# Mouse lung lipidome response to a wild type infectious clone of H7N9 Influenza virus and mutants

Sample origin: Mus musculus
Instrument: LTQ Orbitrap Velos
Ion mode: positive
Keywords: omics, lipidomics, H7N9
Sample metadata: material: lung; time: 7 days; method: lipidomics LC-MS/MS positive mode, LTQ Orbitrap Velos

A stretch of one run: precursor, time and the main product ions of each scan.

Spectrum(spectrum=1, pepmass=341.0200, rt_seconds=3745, ms2=[(81.061, 21), (95.107, 26), (109.054, 26), (111.090, 21), (117.088, 4), (123.157, 17), (125.061, 6), (135.145, 4), (137.055, 13), (151.142, 11), (153.112, 3), (165.129, 7), (167.187, 3), (179.154, 4), (187.202, 3), (193.186, 3), (205.252, 2), (209.091, 2), (211.254, 3), (213.027, 2), (229.199, 5), (248.262, 3), (249.268, 17), (250.219, 2), (265.322, 3), (267.298, 61), (277.154, 3), (281.332, 10), (284.329, 3), (285.264, 100), (286.234, 3), (323.250, 15), (324.000, 3), (325.013, 67), (326.062, 19), (327.054, 2)])

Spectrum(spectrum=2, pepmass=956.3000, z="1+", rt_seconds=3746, ms2=[(237.079, 37), (238.080, 12), (239.075, 18), (240.077, 7), (305.680, 4), (310.966, 4), (362.354, 5), (459.015, 5), (528.814, 4), (560.279, 4), (590.994, 5), (824.445, 7), (843.394, 13), (844.395, 17), (869.245, 6), (899.455, 58), (900.459, 100)])

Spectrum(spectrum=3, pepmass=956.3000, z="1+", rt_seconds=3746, ms2=[(237.002, 6), (238.089, 4), (238.986, 4), (311.063, 1), (609.219, 1), (611.097, 1), (632.687, 1), (683.093, 2), (684.338, 2), (685.296, 3), (844.470, 2), (899.529, 26), (900.540, 32), (901.368, 2), (905.605, 2), (906.598, 12), (907.269, 100), (908.153, 1), (937.856, 1)])

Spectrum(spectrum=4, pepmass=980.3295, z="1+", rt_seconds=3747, ms2=[(207.103, 9), (237.092, 11), (248.948, 6), (266.980, 9), (281.098, 33), (311.349, 6), (341.059, 42), (355.295, 38), (376.361, 6), (397.360, 6), (401.455, 5), (414.259, 12), (429.090, 39), (503.137, 51), (599.611, 9), (600.586, 7), (605.399, 12), (686.953, 5), (725.223, 10), (796.760, 7), (808.631, 5), (810.722, 12), (838.882, 7), (854.872, 6), (865.882, 13), (890.738, 7), (892.811, 14), (903.367, 100), (920.548, 9), (921.741, 12), (923.808, 9), (934.328, 6), (943.986, 10), (961.928, 48), (963.095, 46), (963.793, 11)])

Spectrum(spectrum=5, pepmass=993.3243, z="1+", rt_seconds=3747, ms2=[(280.150, 22), (306.046, 47), (457.453, 30), (601.466, 26), (609.573, 21), (616.365, 14), (626.549, 13), (642.357, 22), (649.450, 17), (668.594, 23), (698.878, 27), (712.914, 19), (755.269, 15), (803.209, 16), (811.549, 27), (818.615, 47), (831.629, 16), (832.490, 35), (853.909, 25), (861.988, 30), (870.928, 38), (890.548, 31), (892.775, 33), (905.968, 22), (912.836, 57), (913.616, 20), (916.794, 16), (923.711, 16), (933.711, 50), (934.677, 25), (936.613, 15), (958.904, 14), (966.892, 16), (976.103, 93), (976.999, 100), (977.653, 24)])

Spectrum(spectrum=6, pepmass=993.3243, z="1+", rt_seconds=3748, ms2=[(281.127, 10), (387.241, 12), (392.337, 8), (550.852, 8), (559.329, 9), (589.603, 9), (603.618, 12), (611.677, 9), (671.456, 13), (709.538, 9), (727.866, 10), (761.510, 9), (767.617, 9), (782.832, 10), (810.799, 20), (811.705, 22), (819.687, 13), (829.611, 9), (830.279, 14), (831.970, 11), (860.687, 12), (870.808, 10), (905.901, 10), (911.866, 17), (912.880, 10), (917.897, 24), (930.076, 19), (933.967, 18), (934.828, 26), (935.557, 9), (948.755, 13), (950.751, 9), (957.866, 11), (974.943, 25), (975.788, 100), (976.742, 35)])

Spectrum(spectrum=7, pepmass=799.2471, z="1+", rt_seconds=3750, ms2=[(184.057, 100), (185.153, 4), (593.587, 1), (613.651, 3), (614.776, 3), (615.670, 4), (616.938, 1), (630.652, 1), (655.787, 3), (656.784, 2), (657.676, 43), (658.727, 14), (675.758, 1), (738.997, 7), (739.642, 34), (740.608, 14), (741.386, 1), (755.611, 9), (756.664, 6), (770.274, 2), (780.766, 5), (781.757, 14), (790.067, 1)])

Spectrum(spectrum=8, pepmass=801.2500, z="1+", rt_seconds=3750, ms2=[(183.971, 84), (184.979, 8), (186.123, 2), (518.411, 1), (616.483, 1), (618.674, 1), (638.670, 5), (639.563, 1), (659.639, 100), (660.726, 69), (661.521, 3), (676.539, 1), (677.511, 4), (741.066, 1), (741.678, 6), (742.492, 3), (757.568, 4), (758.634, 2), (782.822, 13), (783.787, 10)])

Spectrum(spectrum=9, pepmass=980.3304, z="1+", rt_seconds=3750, ms2=[(237.069, 17), (281.106, 28), (282.958, 8), (324.916, 7), (341.127, 8), (355.846, 8), (384.306, 7), (387.344, 14), (429.157, 20), (431.180, 9), (433.303, 7), (505.170, 34), (605.411, 11), (613.379, 7), (665.277, 10), (682.617, 11), (727.212, 11), (799.790, 7), (824.865, 11), (835.881, 36), (836.771, 100), (838.723, 9), (846.956, 8), (863.865, 13), (879.230, 8), (895.007, 15), (905.250, 32), (922.097, 17), (923.649, 9), (932.863, 14), (946.029, 7), (947.060, 13), (950.188, 7), (963.779, 23), (965.003, 36), (966.098, 23)])

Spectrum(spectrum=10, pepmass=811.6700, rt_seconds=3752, ms2=[(184.034, 28), (184.906, 2), (626.605, 1), (627.633, 5), (628.613, 4), (670.661, 6), (750.746, 7), (751.688, 100), (752.641, 54), (793.695, 6)])

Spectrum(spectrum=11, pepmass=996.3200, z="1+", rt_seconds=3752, ms2=[(219.064, 6), (266.979, 13), (281.173, 15), (355.094, 37), (371.069, 26), (373.094, 5), (386.099, 5), (389.168, 5), (415.067, 5), (429.138, 16), (445.138, 45), (503.084, 9), (519.368, 12), (545.433, 5), (593.105, 6), (645.413, 9), (667.692, 7), (697.100, 4), (707.585, 7), (740.416, 6), (746.808, 6), (809.614, 5), (813.829, 100), (847.159, 6), (855.120, 6), (878.272, 6), (895.876, 5), (921.867, 4), (934.057, 6), (935.900, 10), (936.944, 8), (951.229, 7), (960.201, 10), (961.026, 5), (977.987, 34), (978.855, 48)])

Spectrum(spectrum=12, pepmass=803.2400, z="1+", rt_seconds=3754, ms2=[(184.040, 100), (185.111, 8), (267.087, 1), (355.153, 2), (356.092, 2), (371.166, 2), (414.318, 2), (442.278, 2), (504.401, 1), (509.445, 1), (659.775, 1), (660.700, 1), (661.645, 10), (662.705, 4), (678.691, 7), (679.664, 5), (680.732, 3), (743.528, 4), (744.679, 5), (759.627, 27), (760.669, 12), (784.871, 4), (785.761, 3)])

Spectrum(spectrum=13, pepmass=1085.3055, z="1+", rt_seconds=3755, ms2=[(282.992, 25), (341.060, 24), (341.978, 18), (355.145, 19), (356.110, 32), (357.179, 16), (371.266, 23), (372.028, 36), (373.261, 21), (374.431, 21), (396.434, 15), (415.453, 15), (430.161, 47), (445.139, 48), (459.243, 36), (461.564, 19), (490.072, 15), (497.283, 17), (606.526, 18), (607.684, 15), (651.537, 16), (749.533, 21), (785.695, 17), (805.545, 15), (816.513, 20), (931.698, 18), (953.967, 19), (988.125, 18), (1008.156, 15), (1024.208, 31), (1026.913, 23), (1044.259, 43), (1051.216, 20), (1052.027, 21), (1068.921, 89), (1069.800, 100)])

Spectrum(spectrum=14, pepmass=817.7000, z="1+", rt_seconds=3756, ms2=[(104.107, 1), (125.000, 4), (184.073, 100), (185.077, 23), (186.077, 11), (187.081, 1)])

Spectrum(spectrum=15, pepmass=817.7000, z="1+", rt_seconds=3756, ms2=[(184.016, 100), (185.021, 24), (185.996, 12), (187.065, 2), (675.666, 2), (676.679, 3), (757.647, 3), (758.666, 10), (773.601, 3), (774.699, 7), (798.820, 6), (799.790, 16), (808.272, 1)])

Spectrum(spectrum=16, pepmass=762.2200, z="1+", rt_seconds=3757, ms2=[(149.045, 23), (150.044, 4), (151.041, 7), (167.055, 4), (184.073, 100), (221.084, 9), (222.084, 3), (223.081, 6), (225.043, 8), (227.038, 5), (281.051, 11), (282.052, 9), (283.048, 12), (284.048, 4), (299.062, 15), (300.062, 9), (301.059, 18), (302.060, 5), (341.018, 5), (342.018, 5), (343.015, 9), (344.014, 4), (346.973, 5), (355.070, 4), (356.071, 4), (357.067, 9), (359.029, 6), (360.030, 6), (361.026, 15), (362.025, 5), (363.024, 4), (415.036, 3), (416.036, 4), (417.035, 11), (418.034, 6), (419.031, 7)])

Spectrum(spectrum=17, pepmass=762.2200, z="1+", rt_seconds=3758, ms2=[(183.995, 67), (184.913, 5), (221.111, 5), (223.091, 5), (281.018, 64), (282.016, 41), (283.024, 100), (284.000, 28), (285.079, 17), (300.045, 3), (341.077, 8), (342.134, 4), (343.049, 22), (343.997, 7), (345.045, 6), (354.982, 5), (356.003, 6), (357.027, 18), (358.121, 4), (359.116, 7), (416.091, 5), (416.996, 8), (418.129, 6), (419.054, 6), (429.093, 15), (430.176, 19), (431.069, 46), (432.075, 31), (433.097, 38), (503.214, 9), (504.128, 20), (505.135, 79), (506.118, 58), (507.093, 95), (523.168, 4), (745.144, 13)])

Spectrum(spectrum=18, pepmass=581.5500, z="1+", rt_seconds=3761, ms2=[(123.013, 1), (137.044, 1), (221.224, 1), (239.176, 8), (240.166, 4), (241.199, 1), (257.238, 5), (267.187, 5), (268.220, 4), (269.258, 2), (307.363, 1), (313.258, 67), (331.219, 1), (339.258, 4), (525.275, 1), (536.597, 1), (563.564, 100), (564.637, 1)])

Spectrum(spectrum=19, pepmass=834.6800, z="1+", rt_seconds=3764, ms2=[(184.024, 4), (446.325, 8), (649.581, 7), (652.653, 6), (774.609, 16), (775.656, 17), (776.656, 100)])

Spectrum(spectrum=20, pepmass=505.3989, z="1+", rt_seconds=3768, ms2=[(147.008, 4), (221.144, 18), (222.070, 4), (223.065, 14), (281.058, 74), (282.054, 29), (283.029, 89), (283.915, 9), (301.142, 13), (335.399, 4), (341.175, 13), (342.095, 4), (343.061, 20), (365.380, 3), (375.464, 4), (393.452, 3), (401.248, 3), (415.057, 5), (416.138, 14), (417.107, 44), (418.031, 7), (424.288, 3), (427.429, 3), (429.315, 5), (431.337, 5), (442.316, 6), (445.349, 13), (446.679, 9), (447.477, 11), (460.414, 30), (463.278, 4), (469.564, 5), (474.827, 3), (486.358, 4), (487.449, 100), (488.778, 29)])

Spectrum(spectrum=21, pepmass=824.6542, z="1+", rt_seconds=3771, ms2=[(184.040, 69), (639.571, 1), (641.644, 3), (682.799, 2), (683.651, 100), (684.420, 3), (764.691, 9), (765.642, 16), (805.943, 1), (806.753, 2)])

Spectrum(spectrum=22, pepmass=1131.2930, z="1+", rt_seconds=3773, ms2=[(248.986, 5), (252.887, 7), (264.808, 5), (266.965, 22), (267.973, 8), (268.970, 9), (281.008, 29), (281.974, 6), (283.129, 10), (284.989, 5), (324.987, 13), (325.801, 5), (328.982, 6), (340.944, 45), (342.161, 18), (342.997, 12), (355.028, 100), (356.032, 37), (357.067, 31), (371.026, 62), (372.069, 33), (373.065, 31), (429.072, 46), (430.203, 29), (431.171, 18), (445.110, 53), (446.133, 36), (447.144, 27), (503.193, 13), (505.138, 10), (519.228, 13), (520.188, 13), (646.675, 6), (1069.091, 7), (1114.031, 14), (1114.973, 7)])

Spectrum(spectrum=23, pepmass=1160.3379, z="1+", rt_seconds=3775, ms2=[(248.970, 2), (250.985, 2), (265.032, 2), (266.910, 7), (280.982, 18), (295.062, 2), (298.928, 2), (311.087, 1), (325.037, 6), (340.943, 16), (355.004, 58), (371.061, 11), (415.049, 2), (429.033, 93), (429.948, 2), (445.166, 10), (447.085, 1), (503.089, 35), (503.949, 1), (519.174, 6), (576.519, 2), (577.179, 8), (651.074, 6), (693.600, 1), (815.348, 2), (873.276, 3), (875.901, 1), (888.817, 2), (1079.052, 1), (1094.795, 2), (1095.512, 4), (1109.529, 5), (1111.151, 100), (1111.823, 5), (1125.264, 48), (1141.675, 2)])

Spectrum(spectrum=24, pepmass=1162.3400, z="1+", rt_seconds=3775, ms2=[(251.024, 3), (266.960, 5), (268.037, 3), (281.083, 13), (281.974, 4), (326.056, 2), (341.091, 10), (342.095, 4), (343.086, 2), (355.044, 30), (356.033, 13), (357.177, 9), (371.145, 8), (372.269, 5), (373.077, 3), (429.095, 30), (430.065, 18), (431.074, 23), (445.128, 2), (446.149, 5), (447.163, 3), (503.186, 12), (504.186, 9), (505.152, 9), (520.251, 3), (521.152, 2), (577.264, 2), (579.182, 4), (652.297, 3), (653.319, 2), (874.089, 3), (875.123, 2), (1097.378, 5), (1112.099, 12), (1113.291, 100), (1127.404, 29)])

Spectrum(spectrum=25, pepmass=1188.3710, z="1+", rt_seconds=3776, ms2=[(250.973, 5), (267.963, 3), (281.077, 17), (281.997, 4), (295.078, 5), (299.025, 5), (324.995, 10), (326.079, 5), (341.053, 26), (342.030, 16), (355.087, 100), (356.007, 37), (371.250, 9), (372.086, 10), (416.125, 4), (429.064, 95), (430.054, 69), (445.195, 21), (446.207, 16), (459.249, 3), (503.153, 36), (504.154, 28), (519.020, 5), (577.231, 12), (578.155, 11), (592.197, 3), (652.130, 4), (1024.144, 3), (1063.621, 4), (1095.317, 8), (1108.072, 4), (1111.055, 12), (1112.356, 76), (1113.232, 4), (1126.255, 41), (1171.381, 3)])

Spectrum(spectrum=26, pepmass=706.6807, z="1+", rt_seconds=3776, ms2=[(95.086, 3), (107.085, 1), (109.101, 2), (121.101, 2), (123.117, 2), (125.000, 3), (135.117, 2), (184.073, 100), (263.239, 2), (265.253, 2), (407.315, 11), (409.331, 11), (453.220, 1), (454.220, 3), (579.352, 1), (580.360, 2), (601.516, 5)])

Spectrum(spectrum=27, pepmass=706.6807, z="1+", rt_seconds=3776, ms2=[(184.015, 40), (263.285, 2), (379.381, 1), (393.230, 1), (407.314, 66), (409.286, 63), (410.285, 2), (423.316, 2), (453.360, 1), (454.304, 1), (563.617, 1), (565.549, 5), (579.579, 4), (580.395, 15), (601.536, 100), (602.538, 2), (630.752, 2), (648.647, 3), (661.514, 2), (671.541, 10), (688.657, 9), (689.614, 60), (690.339, 2), (706.685, 8)])

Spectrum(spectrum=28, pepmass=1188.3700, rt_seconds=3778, ms2=[(248.878, 2), (251.048, 6), (265.269, 3), (267.051, 10), (281.151, 18), (295.156, 3), (325.079, 12), (327.056, 2), (340.978, 26), (355.081, 72), (359.191, 2), (369.117, 2), (371.205, 16), (403.269, 2), (415.189, 2), (429.102, 100), (430.176, 7), (445.094, 13), (503.206, 39), (519.197, 4), (577.075, 4), (651.199, 8), (737.139, 2), (755.316, 2), (799.289, 2), (873.106, 2), (878.638, 2), (962.766, 2), (1095.240, 5), (1109.901, 4), (1111.314, 34), (1124.526, 2), (1125.452, 29), (1140.906, 2), (1153.220, 3), (1170.363, 2)])

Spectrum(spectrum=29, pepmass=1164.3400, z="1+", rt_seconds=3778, ms2=[(281.039, 6), (282.006, 7), (282.849, 2), (297.090, 2), (324.971, 4), (326.020, 2), (326.990, 3), (327.934, 3), (340.993, 5), (342.110, 4), (342.998, 6), (343.984, 3), (355.075, 18), (356.149, 17), (357.066, 17), (358.113, 7), (359.145, 5), (371.103, 4), (429.197, 21), (430.098, 18), (431.045, 29), (432.193, 12), (433.139, 6), (445.150, 2), (447.119, 3), (503.281, 6), (504.256, 5), (505.198, 15), (506.148, 17), (507.225, 5), (577.220, 3), (876.245, 3), (1099.207, 4), (1113.399, 2), (1115.173, 100), (1129.270, 48)])

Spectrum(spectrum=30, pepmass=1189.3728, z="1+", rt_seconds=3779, ms2=[(266.896, 7), (281.082, 51), (281.850, 12), (282.997, 18), (295.026, 8), (325.979, 6), (341.036, 37), (342.076, 24), (343.115, 10), (355.167, 70), (356.053, 48), (357.130, 61), (358.107, 10), (371.042, 13), (372.128, 7), (373.071, 7), (415.853, 9), (429.067, 70), (430.150, 90), (431.105, 58), (432.076, 31), (445.078, 14), (446.177, 11), (447.106, 8), (503.197, 7), (504.222, 25), (505.159, 37), (506.296, 9), (578.340, 18), (652.158, 7), (1040.236, 6), (1114.258, 100), (1116.969, 10), (1127.428, 6), (1128.380, 38), (1173.506, 14)])

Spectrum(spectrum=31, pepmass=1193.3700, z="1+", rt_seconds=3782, ms2=[(267.035, 35), (271.262, 19), (282.953, 23), (283.976, 20), (324.935, 28), (341.975, 37), (343.137, 49), (355.071, 75), (356.072, 34), (357.038, 80), (358.091, 21), (359.029, 26), (371.063, 16), (429.170, 47), (430.166, 67), (430.999, 67), (432.183, 26), (444.924, 22), (446.342, 15), (447.174, 24), (503.126, 13), (505.133, 14), (506.246, 28), (507.143, 19), (579.196, 14), (580.245, 18), (586.385, 13), (656.087, 20), (795.749, 12), (833.446, 12), (1028.135, 14), (1031.878, 16), (1115.447, 20), (1116.357, 100), (1128.894, 14), (1130.353, 50)])

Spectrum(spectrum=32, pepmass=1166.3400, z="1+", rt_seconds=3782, ms2=[(117.151, 66), (144.961, 69), (166.798, 64), (172.829, 70), (223.904, 79), (268.795, 68), (283.018, 85), (321.148, 81), (353.684, 79), (412.444, 78), (533.793, 69), (551.604, 71), (668.397, 98), (842.127, 89), (848.707, 96), (874.443, 100), (1094.103, 89)])

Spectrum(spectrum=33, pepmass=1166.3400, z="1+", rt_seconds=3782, ms2=[(282.015, 7), (283.179, 9), (341.092, 5), (343.040, 5), (344.208, 5), (355.091, 19), (356.061, 7), (357.092, 28), (358.112, 19), (429.182, 13), (430.138, 8), (431.089, 24), (432.199, 15), (433.188, 11), (434.131, 8), (505.251, 12), (506.292, 5), (507.159, 10), (981.243, 5), (1116.543, 47), (1117.390, 100), (1129.470, 5), (1130.757, 9), (1131.420, 36), (1148.013, 6)])

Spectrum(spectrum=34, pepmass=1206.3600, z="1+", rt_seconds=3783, ms2=[(355.147, 25), (429.008, 57), (430.330, 33), (495.217, 16), (505.006, 17), (690.425, 24), (816.779, 56), (832.564, 26), (836.529, 34), (837.843, 60), (857.965, 20), (899.823, 43), (1011.379, 30), (1014.006, 58), (1023.133, 17), (1033.586, 31), (1057.984, 29), (1060.224, 43), (1068.958, 54), (1080.118, 34), (1111.186, 17), (1146.927, 100), (1162.134, 17), (1189.394, 29), (1190.466, 28), (1191.256, 21)])

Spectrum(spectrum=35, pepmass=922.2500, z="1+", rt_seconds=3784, ms2=[(207.064, 7), (222.963, 1), (237.062, 100), (250.916, 1), (266.933, 3), (281.017, 5), (311.135, 16), (341.058, 6), (355.056, 11), (371.078, 13), (385.170, 5), (415.089, 1), (429.080, 13), (445.165, 8), (459.187, 6), (503.098, 4), (519.174, 5), (533.277, 6), (607.240, 8), (862.875, 2), (863.791, 2), (889.343, 1), (890.302, 3), (903.903, 2)])

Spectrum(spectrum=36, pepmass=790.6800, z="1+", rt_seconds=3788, ms2=[(184.013, 100), (185.018, 15), (186.068, 3), (605.614, 13), (649.660, 7), (747.559, 6), (771.892, 2), (772.738, 8)])

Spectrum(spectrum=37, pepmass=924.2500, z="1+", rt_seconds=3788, ms2=[(207.030, 9), (208.021, 3), (237.090, 100), (238.041, 28), (239.061, 24), (267.050, 3), (283.083, 3), (311.159, 9), (312.091, 4), (313.212, 5), (341.047, 3), (342.967, 4), (355.108, 9), (356.153, 3), (357.138, 7), (371.194, 4), (373.162, 6), (385.071, 7), (386.235, 5), (429.108, 5), (430.159, 3), (431.121, 4), (445.294, 5), (446.146, 3), (447.137, 7), (461.176, 7), (519.079, 5), (521.220, 3), (535.297, 5), (607.562, 3), (609.258, 4), (666.633, 3), (784.777, 3), (865.858, 3), (905.910, 3), (907.099, 3)])

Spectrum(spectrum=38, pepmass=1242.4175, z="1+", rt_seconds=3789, ms2=[(411.413, 13), (418.897, 8), (495.546, 12), (521.407, 18), (532.673, 18), (659.341, 31), (754.762, 32), (773.278, 33), (784.017, 20), (788.801, 8), (812.950, 29), (814.725, 25), (834.623, 76), (847.008, 11), (871.865, 22), (878.623, 24), (888.654, 39), (914.728, 11), (938.124, 19), (947.955, 34), (952.471, 27), (1023.918, 20), (1055.968, 24), (1095.151, 5), (1110.134, 17), (1111.793, 24), (1112.964, 16), (1128.118, 30), (1153.955, 22), (1182.292, 100), (1198.934, 16), (1199.817, 8), (1210.989, 34), (1212.745, 13), (1224.155, 56), (1225.276, 12)])

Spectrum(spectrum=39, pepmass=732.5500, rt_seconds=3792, ms2=[(184.030, 100), (185.040, 1), (313.234, 2), (340.351, 1), (341.307, 3), (364.256, 13), (365.256, 2), (366.276, 2), (369.354, 4), (392.302, 14), (393.286, 6), (394.311, 3), (420.356, 13), (435.464, 1), (591.635, 22), (599.731, 1), (713.896, 2), (714.661, 10), (715.636, 4)])

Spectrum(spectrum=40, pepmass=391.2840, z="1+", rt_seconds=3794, ms2=[(113.072, 32), (148.986, 100), (167.001, 21), (233.148, 1), (251.152, 1), (260.041, 2), (261.112, 20), (279.125, 96), (289.310, 2), (293.285, 1), (328.225, 1), (331.191, 1), (373.295, 8), (374.329, 1)])
